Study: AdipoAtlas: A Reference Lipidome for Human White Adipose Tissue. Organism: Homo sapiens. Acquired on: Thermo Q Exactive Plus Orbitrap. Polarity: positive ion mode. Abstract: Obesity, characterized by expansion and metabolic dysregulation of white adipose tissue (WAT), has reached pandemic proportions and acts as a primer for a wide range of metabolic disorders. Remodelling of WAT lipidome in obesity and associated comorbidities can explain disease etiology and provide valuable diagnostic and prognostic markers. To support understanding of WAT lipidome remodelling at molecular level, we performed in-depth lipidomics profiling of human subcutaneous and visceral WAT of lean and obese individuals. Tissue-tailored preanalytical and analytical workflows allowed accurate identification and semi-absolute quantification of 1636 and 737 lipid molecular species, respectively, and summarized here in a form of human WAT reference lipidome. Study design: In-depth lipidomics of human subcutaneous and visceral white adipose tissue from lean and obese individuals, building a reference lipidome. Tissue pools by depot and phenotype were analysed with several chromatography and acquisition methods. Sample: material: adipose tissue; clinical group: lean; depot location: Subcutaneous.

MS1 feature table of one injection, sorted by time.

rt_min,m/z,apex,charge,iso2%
1.01,333.709,9.4e5,-,-
1.01,257.099,9.3e5,-,-
1.01,194.118,8.0e5,-,-
1.01,139.050,6.3e5,-,-
1.01,255.226,5.8e5,-,-
1.01,360.238,5.7e5,-,-
1.01,662.359,5.3e5,-,-
1.01,491.289,5.2e5,-,-
1.01,303.105,5.2e5,-,-
1.01,179.965,4.3e6,-,-
1.01,446.260,3.4e6,-,-
1.01,168.123,3.2e6,-,-
1.01,243.183,2.9e6,-,-
1.01,245.100,2.1e6,-,-
1.01,460.275,1.9e6,-,-
1.01,609.389,1.8e6,-,-
1.01,181.963,1.4e6,-,-
1.01,135.003,1.3e6,-,-
1.01,276.113,1.2e6,-,-
1.01,152.100,1.1e6,-,-
1.01,170.190,1.1e6,-,-
1.01,485.359,9.2e5,-,-
1.01,427.240,8.5e5,-,-
1.01,362.210,6.8e5,-,-
1.01,228.121,6.5e5,-,-
1.01,278.186,6.4e5,-,-
1.01,444.244,5.7e5,-,-
1.01,138.091,5.6e5,-,-
1.01,460.254,5.0e5,-,-
1.02,248.222,4.9e6,1,-
1.02,372.223,3.2e6,1,-
1.02,272.186,2.8e6,-,-
1.02,201.073,2.4e6,-,-
1.02,214.948,1.4e6,-,-
1.02,313.209,1.2e6,-,-
1.02,504.302,1.0e6,-,-
1.02,342.212,1.0e6,-,-
1.02,226.128,8.0e5,-,-
1.02,270.978,7.8e5,-,-
1.02,349.224,7.3e5,-,-
1.03,149.129,3.9e6,-,-
1.03,116.144,1.0e6,-,-
1.03,224.121,5.1e5,-,-
1.04,348.210,3.1e6,1,-
1.04,529.400,1.9e6,1,-
1.04,244.198,1.6e6,-,-
1.04,215.089,9.3e5,-,-
1.04,300.700,8.1e5,-,-
1.04,298.150,7.1e5,-,-
1.04,258.110,5.7e5,-,-
1.05,268.106,9.2e5,-,-
1.05,380.169,7.6e5,-,-
1.05,200.089,6.5e5,-,-
1.05,385.226,5.0e5,-,-
1.06,209.102,3.3e6,-,-
1.06,265.705,2.3e6,-,-
1.06,416.249,2.2e6,1,-
1.06,411.223,6.7e5,-,-
1.07,212.149,2.4e6,-,-
1.07,254.090,5.7e5,-,-
1.07,244.227,5.5e5,-,-
1.08,183.101,1.4e6,-,-
1.08,122.097,6.7e5,-,-
1.08,107.071,6.4e5,-,-
1.08,223.118,4.4e6,-,-
1.08,179.091,3.8e6,1,-
1.08,246.124,1.9e6,-,-
1.08,196.118,1.7e6,-,-
1.08,209.138,1.7e6,-,-
1.08,240.144,1.7e6,-,-
1.08,116.071,1.2e6,-,-
1.08,177.112,9.1e5,-,-
1.08,284.170,8.4e5,-,-
1.08,130.086,7.3e5,-,-
1.08,178.107,6.7e5,-,-
1.09,296.170,2.6e6,-,-
1.09,117.055,1.8e6,-,-
1.09,129.102,9.3e5,-,-
1.09,157.084,9.1e5,-,-
1.09,223.094,9.0e5,-,-
1.10,430.244,2.8e6,1,-
1.10,225.110,2.3e6,1,-
1.10,357.214,1.2e6,2,-
1.10,227.175,8.4e5,-,-
1.10,268.139,6.7e5,-,-
1.10,226.165,5.4e5,-,-
1.10,158.081,5.3e5,-,-
1.10,237.133,5.2e5,-,-
1.11,215.125,1.8e6,-,-
1.11,195.088,1.4e6,-,-
1.11,340.259,8.3e5,-,-
1.11,255.120,6.7e5,-,-
1.11,232.108,6.6e5,-,-
1.11,358.259,5.1e5,-,-
1.12,275.212,2.8e6,1,-
1.12,133.134,2.6e6,-,-
1.12,218.129,2.4e6,1,-
1.12,132.048,2.0e6,-,-
1.12,193.144,1.8e6,-,-
1.12,211.094,8.7e5,-,-
1.12,267.120,8.5e5,-,-
1.12,112.087,8.0e5,-,-
1.12,224.128,7.0e5,-,-
1.12,282.155,6.6e5,-,-
1.12,173.049,6.5e5,-,-
1.12,218.139,6.4e5,-,-
1.12,281.136,5.4e5,-,-
1.12,239.125,5.3e5,-,-
1.12,193.107,5.3e5,-,-
1.13,312.202,3.3e6,1,-
1.13,216.067,1.8e6,-,-
1.13,283.151,1.2e6,-,-
1.13,358.187,1.1e6,-,-
1.13,295.175,8.8e5,-,-
1.13,237.110,7.2e5,-,-
1.13,356.228,7.1e5,-,-
1.13,181.084,6.6e5,-,-
1.13,253.105,6.3e5,-,-
1.13,251.149,5.4e5,-,-
1.13,213.112,5.0e5,-,-
1.13,213.110,5.0e5,-,-
1.14,267.996,2.4e6,-,-
1.14,221.074,1.2e6,-,-
1.14,302.979,1.2e6,-,-
1.14,111.081,1.0e6,-,-
1.14,251.125,9.1e5,-,-
1.14,295.151,8.0e5,-,-
1.14,246.170,8.0e5,-,-
1.14,269.136,7.4e5,-,-
1.14,109.065,5.5e5,-,-
1.14,268.175,5.3e5,-,-
1.14,107.086,4.9e5,-,-
1.14,273.167,4.8e5,-,-
1.14,267.156,1.8e6,-,-
1.14,194.085,1.8e6,-,-
1.14,269.995,1.1e6,-,-
1.14,197.117,9.2e5,-,-
1.14,139.075,8.2e5,-,-
1.14,157.086,7.8e5,-,-
1.14,165.091,7.1e5,-,-
1.14,304.978,5.1e5,-,-
1.14,251.163,4.9e5,-,-
1.15,211.133,1.5e6,-,-
1.15,141.091,1.4e6,-,-
1.15,229.144,7.0e5,-,-
1.15,202.144,5.7e5,-,-
1.15,253.141,5.5e5,-,-
1.16,153.091,9.9e5,-,-
1.16,227.128,8.1e5,-,-
1.17,183.102,3.2e6,-,-
1.17,167.107,1.8e6,-,-
1.17,149.071,1.5e6,-,-
1.17,169.086,1.1e6,-,-
1.17,181.122,7.1e5,-,-
1.17,214.095,5.9e5,-,-
1.17,309.167,5.6e5,-,-
1.17,209.115,5.1e5,-,-
1.17,143.107,5.0e5,-,-
1.18,251.185,2.5e6,1,-
1.18,123.081,1.8e6,-,-
1.18,171.102,1.3e6,-,-
1.18,205.084,1.1e6,-,-
1.18,225.148,1.1e6,-,-
1.18,137.096,8.2e5,-,-
1.18,209.074,8.0e5,-,-
1.18,214.084,7.6e5,-,-
1.18,233.078,7.3e5,-,-
1.18,211.144,7.1e5,-,-
1.18,151.112,7.0e5,-,-
1.18,199.133,6.0e5,-,-
1.19,173.107,4.4e6,1,-
1.19,391.010,3.7e6,1,-
1.19,227.164,2.8e6,1,-
1.19,229.141,1.4e6,-,-
1.19,185.117,1.2e6,1,-
1.19,115.076,7.0e5,-,-
1.19,193.122,6.5e5,-,-
1.19,125.096,6.3e5,-,-
1.19,201.112,5.3e5,-,-
1.19,123.117,5.1e5,-,-
1.20,209.154,1.4e6,1,-
1.20,169.122,8.0e5,-,-
1.20,179.107,6.0e5,-,-
1.20,251.164,5.4e5,-,-
1.21,109.102,1.2e6,-,-
1.21,121.101,6.5e5,-,-
1.21,213.149,6.1e5,-,-
1.21,393.009,1.6e6,-,-
1.23,141.000,2.8e6,-,-
1.24,255.211,1.6e6,1,58
1.24,309.227,6.8e5,-,-
1.24,278.190,5.8e5,-,-
1.24,127.112,5.8e5,-,-
1.24,198.149,5.6e5,-,-
1.25,183.102,3.6e6,1,-
1.25,291.236,2.0e6,1,-
1.25,200.128,2.0e6,-,-
1.25,155.107,1.3e6,1,-
1.25,214.085,6.7e5,-,-
1.25,207.154,6.3e5,-,-
